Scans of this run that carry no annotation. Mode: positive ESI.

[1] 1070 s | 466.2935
BIG PEAKS (25-100%)	466.2961
MID-SIZE PEAKS (5-25%)	449.1036 449.1306 449.1396 449.1516 59.0622 408.2571 449.0916

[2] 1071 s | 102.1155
BIG PEAKS (25-100%)	60.0837 60.0475 74.0977
MID-SIZE PEAKS (5-25%)	58.0693

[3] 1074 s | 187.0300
BIG PEAKS (25-100%)	104.9930 105.0292 187.0302 104.9886 105.0234 145.0991

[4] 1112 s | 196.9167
BIG PEAKS (25-100%)	196.9155 196.9194 155.0854 113.0359
MID-SIZE PEAKS (5-25%)	155.0784

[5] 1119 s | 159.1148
BIG PEAKS (25-100%)	98.9738 98.9780
MID-SIZE PEAKS (5-25%)	54.9933 99.9771
SMALL PEAKS (0-5%)	98.9372 99.0103 99.0286

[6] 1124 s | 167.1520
BIG PEAKS (25-100%)	167.1546 167.1491
MID-SIZE PEAKS (5-25%)	125.0735 149.0242
SMALL PEAKS (0-5%)	62.9784

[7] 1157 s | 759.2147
BIG PEAKS (25-100%)	759.2252 759.2135
MID-SIZE PEAKS (5-25%)	715.8102 727.7366 727.9005 727.9882 728.2474 728.3618 728.4877 728.6593 728.7280 736.3148 737.2122 737.7224 753.3541

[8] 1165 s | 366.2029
BIG PEAKS (25-100%)	88.1105 88.1145
MID-SIZE PEAKS (5-25%)	279.0897 366.2002 366.2083 308.2022

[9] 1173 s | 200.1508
BIG PEAKS (25-100%)	98.9781 98.9739 140.0015 158.9948 158.9983 159.0304 158.9912 98.9711
MID-SIZE PEAKS (5-25%)	159.0037 159.0250

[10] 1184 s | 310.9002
BIG PEAKS (25-100%)	310.9025 310.8975 279.2319 228.8995

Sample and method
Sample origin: Homo sapiens
Preparation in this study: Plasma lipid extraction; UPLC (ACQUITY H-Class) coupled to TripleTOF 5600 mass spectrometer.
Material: plasma
Dataset: Comparable plasma lipid changes in patients with high-grade cervical intraepithelial neoplasia and patients with cervical cancer
Keywords: Cervical cancer, Lipid metabolism
